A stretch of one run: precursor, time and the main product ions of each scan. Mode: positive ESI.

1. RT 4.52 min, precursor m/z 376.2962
71.0926: 1 / 88.1139: 5 / 97.0632: 1 / 100.1105: 1 / 180.0709: 1 / 213.9527: 2 / 237.9187: 1 / 251.1783: 2 / 255.9361: 3 / 255.9687: 4 / 256.9639: 28 / 256.9886: 2 / 267.2698: 7 / 274.9457: 2 / 277.0784: 2 / 289.1959: 1 / 299.1218: 1 / 313.2402: 2 / 315.0050: 1 / 316.0009: 10 / 316.1559: 2 / 316.1860: 5 / 316.2600: 1 / 341.1672: 1 / 341.2008: 4 / 341.2220: 1 / 341.2363: 1 / 341.3042: 17 / 359.2013: 3 / 359.2455: 2 / 359.3016: 2 / 359.3141: 5 / 374.2812: 4 / 376.2954: 100

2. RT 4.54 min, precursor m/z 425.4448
88.0772: 6 / 88.1138: 100 / 133.0873: 2 / 239.1488: 6 / 240.1530: 6 / 407.2649: 2 / 408.3369: 3 / 425.4469: 25

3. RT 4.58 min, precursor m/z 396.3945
59.0627: 100 / 59.0836: 4 / 88.1134: 6 / 118.1170: 6 / 309.1936: 3 / 351.3608: 6 / 379.2384: 6 / 379.3107: 5 / 396.3922: 68

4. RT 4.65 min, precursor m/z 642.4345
101.0786: 2 / 105.0716: 9 / 239.2386: 26 / 385.2968: 76 / 467.3735: 3 / 487.3304: 14 / 487.3481: 30 / 505.3573: 100 / 518.8755: 5 / 519.3385: 6 / 544.2049: 4 / 582.2635: 12 / 625.4127: 62 / 642.4341: 100

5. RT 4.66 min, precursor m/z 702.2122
73.0492: 2 / 147.0659: 2 / 149.0447: 2 / 207.0318: 5 / 221.0829: 1 / 223.0635: 16 / 266.9989: 15 / 281.0515: 22 / 297.0829: 10 / 315.0946: 3 / 341.0180: 34 / 355.0709: 71 / 371.1021: 63 / 429.0894: 48 / 445.1206: 46 / 463.1315: 2 / 503.1067: 2 / 519.1375: 4 / 651.1478: 2 / 667.1763: 13 / 685.1876: 2 / 702.2141: 100

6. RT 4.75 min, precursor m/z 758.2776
74.0997: 19 / 207.0291: 3 / 221.0807: 14 / 281.0450: 6 / 281.0623: 4 / 341.0282: 1 / 415.0218: 1 / 415.0477: 4 / 429.0887: 8 / 503.1053: 2 / 698.2154: 2 / 758.2689: 100

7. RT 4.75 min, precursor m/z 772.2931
88.1136: 27 / 184.0727: 8 / 736.1406: 3 / 737.1788: 3 / 772.2891: 100

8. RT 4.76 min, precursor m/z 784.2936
100.1141: 10 / 135.0615: 17 / 197.0906: 2 / 460.9486: 30 / 522.9536: 15 / 522.9695: 5 / 599.0299: 11 / 611.0386: 88 / 673.0560: 5 / 677.0743: 12 / 677.1012: 10 / 689.0755: 16 / 749.1023: 9 / 784.2935: 100

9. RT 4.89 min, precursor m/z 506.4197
88.0764: 3 / 88.1134: 89 / 100.1144: 3 / 200.9374: 3 / 399.1283: 11 / 446.2184: 4 / 453.2229: 18 / 471.2125: 3 / 471.2308: 15 / 489.2957: 3 / 506.4138: 100

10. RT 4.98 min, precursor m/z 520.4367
88.0738: 4 / 88.1140: 100 / 89.0610: 12 / 102.1291: 23 / 130.1607: 2 / 131.0724: 6 / 133.0856: 17 / 177.1213: 4 / 221.1340: 9 / 265.1724: 5 / 353.2176: 7 / 363.1638: 6 / 413.2734: 3 / 414.2849: 6 / 419.3290: 2 / 433.3140: 2 / 503.3083: 71

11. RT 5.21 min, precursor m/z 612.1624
207.0329: 12 / 223.0640: 21 / 265.0193: 3 / 266.9991: 6 / 281.0516: 100 / 297.0832: 54 / 299.0617: 8 / 355.0712: 65 / 371.1039: 4 / 373.0823: 5 / 487.0561: 2 / 595.1365: 21 / 612.1650: 58

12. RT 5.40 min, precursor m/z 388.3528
71.0885: 1 / 88.1147: 4 / 89.0623: 1 / 97.0657: 4 / 111.0434: 5 / 116.1040: 1 / 129.0541: 13 / 133.0860: 4 / 147.0645: 4 / 174.1347: 2 / 177.1120: 2 / 239.1541: 3 / 241.1872: 7 / 259.1918: 15 / 276.1681: 4 / 328.0816: 5 / 371.2235: 7 / 371.2451: 1 / 371.3202: 30 / 388.3551: 100

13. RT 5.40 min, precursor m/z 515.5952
88.1148: 4 / 125.1112: 4 / 329.2182: 1 / 413.2685: 2 / 414.2906: 5 / 515.5947: 100

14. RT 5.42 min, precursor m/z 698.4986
105.0733: 1 / 119.0859: 9 / 267.2669: 4 / 332.9034: 2 / 413.3273: 15 / 515.3550: 2 / 515.3741: 3 / 515.3856: 2 / 533.3322: 1 / 533.3713: 3 / 533.3917: 8 / 638.3015: 2 / 653.4368: 30 / 653.4656: 2 / 662.3177: 2 / 698.4921: 100

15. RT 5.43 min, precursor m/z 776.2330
147.0649: 2 / 149.0448: 1 / 207.0318: 3 / 221.0825: 2 / 223.0626: 9 / 266.9987: 10 / 281.0512: 26 / 297.0824: 9 / 341.0180: 23 / 355.0703: 57 / 371.1016: 59 / 389.1115: 4 / 415.0366: 4 / 429.0893: 33 / 445.1203: 33 / 503.1077: 22 / 519.1393: 8 / 725.1611: 2 / 741.1954: 22 / 776.2322: 100

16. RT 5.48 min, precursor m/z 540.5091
59.0607: 2 / 59.0660: 16 / 59.0774: 4 / 133.0904: 5 / 464.4487: 2 / 540.5095: 100

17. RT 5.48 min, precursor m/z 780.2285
223.0645: 3 / 224.0643: 2 / 225.0629: 2 / 268.9973: 4 / 281.0542: 3 / 282.0507: 3 / 283.0464: 6 / 299.0803: 4 / 341.0166: 3 / 342.0107: 3 / 343.0161: 5 / 355.0759: 6 / 356.0713: 8 / 357.0711: 14 / 358.0708: 8 / 359.0692: 5 / 371.0992: 7 / 372.1021: 6 / 373.1000: 15 / 374.1010: 6 / 375.0947: 6 / 429.0889: 3 / 431.0887: 8 / 432.0939: 4 / 433.0865: 4 / 445.1182: 2 / 446.1223: 3 / 447.1189: 7 / 448.1165: 5 / 449.1186: 6 / 505.1112: 6 / 507.1051: 6 / 521.1457: 2 / 523.1385: 3 / 745.1955: 10 / 780.2334: 100

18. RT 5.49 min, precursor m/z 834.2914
74.0976: 16 / 341.0197: 3 / 475.0328: 5 / 834.2994: 100

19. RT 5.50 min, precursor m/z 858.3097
97.0769: 3 / 100.1136: 11 / 197.0789: 5 / 534.9725: 22 / 596.9786: 12 / 653.5235: 1 / 673.0505: 5 / 685.0053: 3 / 685.0422: 19 / 685.0667: 11 / 751.1206: 2 / 763.1074: 3 / 798.1927: 2 / 800.5831: 2 / 841.1805: 2 / 858.3163: 100

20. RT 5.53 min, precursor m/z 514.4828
88.1129: 100 / 123.1239: 5 / 297.1413: 7 / 327.2074: 15 / 328.2013: 15 / 329.2087: 42 / 413.2757: 41 / 497.3686: 18 / 514.4862: 97

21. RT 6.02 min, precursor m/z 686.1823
207.0329: 6 / 223.0631: 13 / 266.9982: 9 / 281.0505: 31 / 297.0825: 12 / 341.0161: 6 / 355.0693: 85 / 371.1018: 57 / 373.0779: 6 / 429.0881: 15 / 447.1006: 2 / 669.1644: 4 / 686.1818: 100

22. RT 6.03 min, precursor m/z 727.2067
59.0628: 22 / 544.5085: 4 / 668.4954: 4 / 682.4927: 6 / 727.2059: 100

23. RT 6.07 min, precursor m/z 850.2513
207.0321: 2 / 221.0840: 2 / 223.0634: 5 / 266.9992: 7 / 281.0511: 14 / 297.0823: 5 / 341.0187: 15 / 355.0703: 53 / 371.1018: 39 / 389.1134: 1 / 415.0379: 2 / 429.0890: 21 / 445.1205: 24 / 463.1308: 1 / 503.1049: 8 / 519.1392: 4 / 577.1268: 3 / 593.1587: 1 / 815.2130: 19 / 850.2511: 100

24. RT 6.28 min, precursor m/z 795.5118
184.9666: 1 / 198.9741: 3 / 262.0504: 38 / 447.9793: 3 / 503.2800: 1 / 507.2423: 1 / 580.5538: 1 / 700.2791: 1 / 712.3282: 1 / 793.0297: 1 / 795.5109: 100

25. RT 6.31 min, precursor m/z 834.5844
86.0941: 1 / 184.0730: 20 / 222.0848: 1 / 282.1134: 2 / 341.1244: 2 / 354.1346: 1 / 480.2686: 2 / 506.3748: 1 / 522.2831: 1 / 536.3440: 1 / 565.3497: 1 / 565.3761: 7 / 578.3795: 4 / 579.5255: 4 / 580.5334: 1 / 634.4513: 6 / 649.4296: 1 / 649.4788: 8 / 677.4786: 1 / 678.4509: 7 / 688.5067: 1 / 689.5024: 24 / 690.5017: 1 / 717.5797: 8 / 734.4991: 4 / 739.5421: 1 / 773.5182: 1 / 774.5231: 16 / 788.5819: 2 / 789.5874: 1 / 816.5851: 1 / 817.5130: 1 / 834.5848: 100

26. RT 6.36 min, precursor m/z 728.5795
184.0740: 36 / 534.5312: 2 / 556.5063: 23 / 557.5076: 3 / 680.5004: 38 / 681.5026: 4 / 717.5925: 100 / 718.6014: 12 / 728.5798: 22

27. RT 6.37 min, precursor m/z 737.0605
264.2657: 1 / 294.2820: 1 / 469.8063: 2 / 470.3163: 1 / 516.5155: 6 / 517.5171: 4 / 534.5032: 1 / 534.5314: 5 / 535.5238: 3 / 666.4538: 1 / 667.4609: 1 / 696.4669: 2 / 697.4703: 1 / 707.0211: 1 / 707.5298: 7 / 708.0278: 1 / 737.0666: 100

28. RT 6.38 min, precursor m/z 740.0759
146.9814: 2 / 516.5097: 2 / 534.5257: 2 / 556.5084: 67 / 557.5120: 37 / 680.4996: 100 / 681.5021: 75 / 740.0730: 18

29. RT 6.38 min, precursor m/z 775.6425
184.0735: 23 / 717.5920: 100 / 775.6441: 13

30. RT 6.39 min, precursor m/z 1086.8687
184.0731: 15 / 556.5112: 5 / 680.4979: 13 / 717.5935: 100 / 718.5906: 9 / 728.5749: 4 / 739.5729: 70 / 740.5767: 10 / 820.1269: 3 / 1086.8682: 88

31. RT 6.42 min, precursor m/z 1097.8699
556.5051: 6 / 680.4964: 16 / 739.5739: 100 / 740.5776: 8 / 1097.8646: 51

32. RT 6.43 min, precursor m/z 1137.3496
556.5151: 3 / 557.5060: 3 / 680.4979: 11 / 681.5112: 3 / 682.4879: 2 / 717.5920: 3 / 718.5959: 2 / 739.5734: 79 / 740.5765: 14 / 741.5893: 2 / 755.5402: 2 / 818.5347: 7 / 879.5306: 2 / 1076.8004: 2 / 1105.8385: 2 / 1106.3506: 19 / 1106.8556: 9 / 1137.3425: 100

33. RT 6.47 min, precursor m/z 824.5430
556.5073: 9 / 659.4604: 2 / 680.4998: 26 / 737.5653: 3 / 739.5729: 92 / 762.5549: 2 / 824.5477: 100

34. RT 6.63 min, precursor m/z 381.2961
84.0844: 1 / 88.1131: 2 / 89.0621: 2 / 154.9312: 1 / 172.9438: 6 / 193.0802: 2 / 195.1227: 4 / 200.9708: 2 / 200.9948: 1 / 202.0467: 1 / 216.9400: 5 / 216.9842: 4 / 260.9648: 12 / 279.0966: 1 / 280.1055: 1 / 293.1710: 1 / 298.0925: 1 / 298.2205: 1 / 298.9546: 1 / 300.8807: 3 / 320.9684: 14 / 321.0066: 4 / 363.3152: 2 / 364.2157: 3 / 381.3018: 100

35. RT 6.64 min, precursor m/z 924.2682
147.0654: 1 / 207.0324: 1 / 221.0846: 2 / 223.0637: 4 / 266.9999: 6 / 281.0519: 11 / 297.0840: 4 / 341.0186: 15 / 355.0712: 43 / 371.1027: 43 / 415.0376: 2 / 429.0904: 37 / 445.1218: 27 / 503.1092: 6 / 519.1410: 6 / 577.1284: 1 / 593.1594: 1 / 651.1480: 2 / 667.1757: 1 / 873.2039: 1 / 889.2355: 22 / 924.2710: 100

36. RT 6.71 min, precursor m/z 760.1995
207.0338: 3 / 223.0639: 6 / 266.9996: 8 / 281.0519: 12 / 297.0831: 4 / 341.0187: 7 / 355.0715: 41 / 371.1033: 45 / 429.0891: 12 / 445.1251: 5 / 579.5386: 1 / 760.2026: 100

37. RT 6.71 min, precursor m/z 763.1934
184.0712: 3 / 207.0275: 1 / 208.0370: 1 / 209.0347: 2 / 223.0686: 4 / 224.0700: 3 / 225.0726: 2 / 266.9976: 4 / 267.9918: 3 / 268.9986: 4 / 281.0477: 2 / 282.0459: 1 / 282.0524: 4 / 283.0481: 8 / 284.0516: 3 / 342.0320: 3 / 343.0206: 2 / 355.0741: 9 / 356.0711: 14 / 357.0661: 14 / 358.0731: 8 / 371.1037: 19 / 372.1061: 11 / 373.0990: 11 / 374.1016: 13 / 430.0954: 3 / 431.0937: 6 / 746.1910: 2 / 763.1996: 100

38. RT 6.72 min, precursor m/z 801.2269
59.0645: 14 / 579.5319: 16 / 801.2197: 100

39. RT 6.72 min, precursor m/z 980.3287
74.0950: 4 / 74.0994: 21 / 88.1104: 7 / 980.3265: 100 / 980.3426: 15

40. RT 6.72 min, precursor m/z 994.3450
88.1131: 20 / 671.0107: 3 / 821.0961: 2 / 911.4840: 3 / 994.3492: 100

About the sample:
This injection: run type: standard; material: lipid standards; method: positive mode
Data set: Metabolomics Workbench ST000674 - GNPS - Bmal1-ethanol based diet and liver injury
